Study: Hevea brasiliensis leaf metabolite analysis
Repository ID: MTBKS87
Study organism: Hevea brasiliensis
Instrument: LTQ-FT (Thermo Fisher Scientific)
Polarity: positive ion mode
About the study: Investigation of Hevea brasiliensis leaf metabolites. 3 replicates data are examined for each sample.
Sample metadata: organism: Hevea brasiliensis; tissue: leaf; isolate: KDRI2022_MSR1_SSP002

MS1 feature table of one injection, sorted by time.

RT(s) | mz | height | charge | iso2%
2720 | 677.373 | 7.2e3 | - | -
2720 | 672.417 | 6.2e3 | 1 | -
2722 | 381.036 | 4.3e3 | - | -
2727 | 698.401 | 2.4e4 | 1 | -
2727 | 681.407 | 2.3e4 | 1 | -
2727 | 698.420 | 1.9e4 | 1 | -
2727 | 703.355 | 1.7e4 | 1 | -
2727 | 703.376 | 1.4e4 | - | -
2727 | 663.396 | 1.1e4 | - | -
2727 | 379.039 | 1.0e4 | - | -
2727 | 349.216 | 8.4e3 | - | -
2727 | 771.376 | 6.5e3 | - | -
2727 | 519.353 | 4.7e3 | - | -
2727 | 681.375 | 4.5e3 | - | -
2734 | 304.641 | 6.3e3 | - | -
2743 | 610.275 | 9.1e3 | - | -
2746 | 377.042 | 1.6e4 | 1 | 60
2746 | 1139.654 | 9.5e3 | 1 | -
2746 | 309.004 | 5.0e3 | - | -
2746 | 405.197 | 4.4e3 | - | -
2746 | 405.208 | 4.4e3 | - | -
2748 | 380.032 | 2.0e4 | 1 | 11
2748 | 541.281 | 5.6e3 | - | -
2750 | 304.641 | 6.5e3 | 2 | -
2750 | 304.634 | 4.9e3 | - | -
2750 | 405.459 | 4.0e3 | - | -
2760 | 380.032 | 2.1e4 | - | -
2762 | 698.433 | 8.5e3 | - | -
2762 | 703.388 | 8.4e3 | - | -
2770 | 821.391 | 4.9e3 | 1 | -
2772 | 380.032 | 2.1e4 | 1 | 10
2777 | 304.634 | 4.8e3 | - | -
2782 | 379.039 | 8.2e3 | 1 | 53
2782 | 304.641 | 6.2e3 | - | -
2782 | 311.001 | 3.7e3 | - | -
2784 | 377.042 | 1.3e4 | - | -
2784 | 541.282 | 5.1e3 | - | -
2797 | 534.364 | 2.3e4 | 1 | -
2797 | 539.319 | 2.1e4 | 1 | -
2797 | 539.300 | 4.2e3 | - | -
2809 | 377.042 | 1.0e4 | - | -
2811 | 380.032 | 1.7e4 | - | -
2811 | 379.039 | 7.3e3 | - | -
2811 | 883.463 | 4.6e3 | - | -
2811 | 380.022 | 4.2e3 | - | -
2813 | 857.529 | 4.2e3 | - | -
2813 | 309.004 | 3.8e3 | - | -
2818 | 862.485 | 3.7e3 | - | -
2830 | 861.481 | 8.2e3 | - | -
2833 | 377.042 | 1.1e4 | - | -
2833 | 311.995 | 1.0e4 | - | -
2833 | 379.039 | 7.2e3 | - | -
2833 | 271.188 | 4.8e3 | - | -
2833 | 304.634 | 3.7e3 | - | -
2835 | 856.526 | 8.4e3 | - | -
2840 | 861.463 | 4.8e3 | - | -
2840 | 856.508 | 4.2e3 | - | -
2853 | 311.995 | 8.4e3 | - | -
2855 | 811.921 | 5.9e3 | - | -
2857 | 379.039 | 6.5e3 | - | -
2857 | 527.205 | 4.3e3 | - | -
2860 | 380.032 | 1.6e4 | 1 | -
2860 | 561.851 | 4.3e3 | 2 | -
2860 | 309.004 | 3.6e3 | - | -
2862 | 561.840 | 1.4e4 | 2 | -
2862 | 659.227 | 1.1e4 | 1 | -
2862 | 304.641 | 4.8e3 | - | -
2862 | 1286.837 | 4.5e3 | - | -
2864 | 311.995 | 9.4e3 | - | -
2864 | 644.229 | 5.4e3 | 1 | -
2867 | 321.627 | 3.9e3 | 2 | -
2869 | 621.262 | 7.3e3 | - | -
2869 | 581.145 | 5.2e3 | - | -
2871 | 643.225 | 1.3e4 | - | -
2871 | 643.243 | 1.1e4 | 1 | 10
2871 | 1241.535 | 5.8e3 | 1 | -
2871 | 1359.852 | 5.8e3 | 1 | -
2871 | 1285.834 | 4.8e3 | - | -
2873 | 621.245 | 6.5e3 | 1 | -
2873 | 622.265 | 4.9e3 | - | -
2880 | 311.001 | 3.7e3 | - | -
2885 | 271.188 | 4.0e3 | - | -
2892 | 311.995 | 8.4e3 | - | -
2892 | 309.004 | 4.4e3 | - | -
2892 | 562.843 | 3.8e3 | - | -
2896 | 309.999 | 2.0e4 | - | -
2899 | 379.039 | 7.2e3 | - | -
2899 | 657.413 | 4.3e3 | - | -
2899 | 970.530 | 4.0e3 | - | -
2901 | 380.032 | 1.4e4 | 1 | 12
2901 | 304.641 | 4.3e3 | - | -
2906 | 309.004 | 3.9e3 | - | -
2909 | 797.482 | 3.9e3 | 1 | -
2919 | 562.341 | 9.4e3 | - | -
2926 | 536.379 | 6.5e3 | - | -
2926 | 541.335 | 6.1e3 | - | -
2929 | 309.998 | 1.6e4 | - | -
2939 | 309.004 | 4.0e3 | - | -
2941 | 377.042 | 8.4e3 | - | -
2956 | 1125.653 | 1.1e4 | 1 | -
